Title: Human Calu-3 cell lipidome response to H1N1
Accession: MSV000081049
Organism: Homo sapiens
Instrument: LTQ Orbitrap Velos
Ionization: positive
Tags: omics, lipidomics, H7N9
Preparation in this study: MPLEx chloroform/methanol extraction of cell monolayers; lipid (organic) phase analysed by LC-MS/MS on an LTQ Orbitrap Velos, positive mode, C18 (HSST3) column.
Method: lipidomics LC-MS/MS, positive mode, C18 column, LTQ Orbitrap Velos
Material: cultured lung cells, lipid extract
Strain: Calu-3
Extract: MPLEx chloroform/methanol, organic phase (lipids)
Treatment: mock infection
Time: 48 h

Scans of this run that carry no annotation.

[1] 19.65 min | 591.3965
533.3996 (999), 574.4698 (471), 471.2865 (379), 573.5134 (316), 531.3851 (67), 367.3427 (64), 428.3491 (63), 472.2733 (59), 572.7266 (57), 582.8156 (45), 575.2645 (39), 532.5341 (39), 548.4706 (38), 509.1843 (31)

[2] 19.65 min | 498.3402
184.0708 (999), 104.1058 (622), 185.0744 (442), 366.0171 (325), 186.0750 (322), 365.0160 (277), 105.1090 (213), 480.3276 (179), 160.0584 (111), 338.0221 (90), 385.3374 (76), 337.0218 (61), 442.2127 (54), 132.0639 (32)

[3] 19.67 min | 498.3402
480.3612 (999), 481.3620 (163), 184.0791 (118), 442.3449 (84), 185.1066 (57), 385.4410 (43), 186.0901 (35), 437.3336 (32), 478.4293 (31)

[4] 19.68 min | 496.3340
184.0708 (999), 104.1058 (533), 496.3330 (204), 478.3228 (100), 313.2698 (34)

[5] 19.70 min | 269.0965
251.1837 (999), 233.2810 (164), 209.2074 (83), 237.2752 (81), 227.1909 (76), 252.2085 (41), 223.1726 (40), 123.0228 (32), 135.0488 (31)

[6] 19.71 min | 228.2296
210.1165 (999), 170.0983 (575), 211.1640 (481), 128.0416 (290), 182.2103 (172), 193.1233 (116), 136.0919 (96), 186.1684 (72), 169.1280 (63), 60.0818 (46), 137.1824 (42)

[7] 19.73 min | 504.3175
487.3288 (999), 363.2430 (214), 486.4047 (141), 495.9425 (47), 445.1878 (33)

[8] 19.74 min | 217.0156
217.0150 (999), 155.0681 (220), 173.0785 (114), 177.0060 (101), 111.0427 (56), 114.0900 (53), 138.9909 (44), 157.0949 (34), 187.0013 (33), 175.9830 (28), 161.0945 (24), 115.0486 (16), 199.0947 (14), 161.1303 (13)

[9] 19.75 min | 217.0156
157.0566 (999), 199.1010 (401), 173.1660 (396), 155.1264 (350), 175.9884 (307), 161.1027 (134), 115.1131 (131), 175.2146 (66), 158.1582 (63), 143.1194 (52), 185.1448 (51), 109.1003 (47), 172.1188 (43), 132.9374 (40)

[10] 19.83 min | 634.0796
114.0536 (999), 170.0789 (972), 138.0532 (555), 156.0635 (274), 110.0587 (129), 142.0843 (83), 518.0329 (70), 184.0704 (66), 634.0774 (49), 95.0844 (37), 109.0996 (35), 133.0838 (34), 574.0597 (33)

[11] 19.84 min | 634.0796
170.0022 (999), 615.5215 (318), 574.1467 (318), 137.9926 (237), 573.4467 (198), 616.4172 (181), 265.3012 (138), 293.3036 (133), 266.2956 (92), 606.3085 (91), 313.0491 (89), 619.4582 (80), 590.1414 (80), 501.1073 (79)

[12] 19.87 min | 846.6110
661.6665 (999), 828.5879 (187), 759.6936 (143), 829.5120 (137), 787.6840 (122), 786.7128 (115), 639.7407 (95), 761.5631 (68), 537.7119 (53), 745.5608 (50), 816.6489 (49), 468.4723 (47), 671.1796 (46), 791.0717 (42)

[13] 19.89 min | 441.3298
423.2679 (999), 185.1528 (318), 269.2150 (185), 383.3206 (179), 424.2864 (152), 283.1594 (151), 213.0276 (150), 395.2951 (124), 397.3640 (117), 313.2318 (101), 199.0565 (82), 385.3417 (81), 381.3311 (80), 315.3398 (72)

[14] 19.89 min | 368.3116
106.0851 (999), 368.3115 (466), 307.2594 (167), 350.3013 (58)

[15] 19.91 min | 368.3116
327.1200 (999), 350.2520 (899), 106.0195 (720), 307.2266 (436), 351.2485 (235), 326.1217 (195), 336.3033 (171), 88.0844 (111), 310.1143 (105), 245.2057 (49), 323.7850 (45), 309.3294 (39), 284.2610 (37), 341.1699 (31)

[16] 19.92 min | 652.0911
143.0684 (999), 115.0740 (515), 171.0629 (229), 547.0457 (68), 125.0584 (54), 111.0427 (32)

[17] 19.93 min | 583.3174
155.0085 (999), 341.3010 (553), 98.9831 (121), 95.0843 (88), 471.1231 (76), 97.1002 (70), 219.1729 (70), 317.0550 (67), 109.0998 (65), 184.0703 (59), 267.2616 (55), 273.1757 (54), 543.5148 (35), 320.3766 (34)

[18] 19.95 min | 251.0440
233.1706 (999), 175.0948 (656), 117.1097 (207), 191.1635 (142), 193.1610 (133), 123.0479 (132), 215.2267 (128), 205.1969 (127), 195.0139 (106), 163.1494 (95), 153.1785 (76), 232.2025 (69), 141.0364 (69), 181.1943 (66)

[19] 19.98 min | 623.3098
443.2865 (999), 605.3071 (127), 282.9968 (105), 477.3049 (32)

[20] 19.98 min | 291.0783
291.0774 (999), 179.1046 (399), 95.0845 (302), 189.1610 (250), 273.2181 (229), 123.1152 (216), 273.2555 (190), 235.1666 (184), 109.0999 (182), 121.0993 (154), 289.0939 (150), 273.1217 (148), 207.9730 (143), 245.1301 (125)

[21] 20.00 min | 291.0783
273.2414 (999), 179.0826 (324), 274.0933 (243), 245.1803 (178), 221.0699 (141), 263.0830 (125), 161.0696 (104), 235.1908 (95), 193.0041 (86), 147.0248 (85), 207.1642 (84), 233.1783 (79), 249.0745 (79), 123.0084 (69)

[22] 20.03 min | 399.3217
381.3152 (999), 299.1034 (509), 271.1661 (132), 363.3050 (106), 255.2589 (92), 199.0997 (77), 295.1805 (56), 269.1727 (50), 257.2782 (48), 353.3407 (45), 343.3072 (40), 285.2817 (34), 253.1081 (32), 109.0573 (32)

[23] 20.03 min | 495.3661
267.1599 (999), 285.1701 (986), 303.1808 (70), 104.1059 (60), 266.9970 (48)

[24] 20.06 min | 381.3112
363.2534 (999), 269.1060 (724), 255.1005 (477), 325.1658 (241), 323.2155 (189), 173.0958 (167), 271.2634 (130), 245.2638 (122), 149.0784 (117), 299.2737 (116), 253.1591 (107), 259.2792 (92), 297.1728 (89), 311.2145 (83)

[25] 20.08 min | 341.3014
323.1193 (999), 221.0747 (417), 285.2973 (331), 267.2143 (204), 219.1212 (194), 245.1629 (188), 281.0911 (146), 324.1039 (139), 109.0583 (127), 104.9920 (127), 137.0853 (120), 309.2064 (114), 111.0432 (112), 205.1029 (92)

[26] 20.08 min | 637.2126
581.2346 (999), 525.1724 (819), 393.0813 (654), 337.0190 (505), 491.3284 (416), 463.2962 (368), 184.0708 (248), 469.1111 (200), 113.0583 (176), 169.0449 (154), 381.1466 (153), 197.0757 (147), 147.1150 (94), 213.1090 (91)

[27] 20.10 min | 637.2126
581.2823 (999), 491.4315 (302), 463.3687 (221), 619.4108 (97), 620.3055 (94), 582.0988 (43), 477.3925 (40), 505.5768 (35), 525.2820 (34)

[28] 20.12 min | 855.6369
769.6290 (999), 837.6848 (610), 797.9298 (485), 838.5482 (482), 670.8848 (445), 759.5266 (307), 770.3248 (278), 526.8578 (274), 782.5707 (266), 535.5411 (251), 796.7014 (238), 828.3713 (212), 654.2146 (204), 572.4507 (199)

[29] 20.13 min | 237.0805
195.0336 (999), 116.9666 (515), 237.0827 (103), 134.9769 (86)

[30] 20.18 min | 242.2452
224.2036 (999), 225.1348 (319), 198.0179 (123), 200.0958 (108), 184.1446 (96), 205.8635 (80), 183.1646 (76), 195.1618 (70), 144.1095 (69), 181.1599 (68), 182.0673 (62), 166.2047 (53), 139.1296 (47), 142.1572 (46)
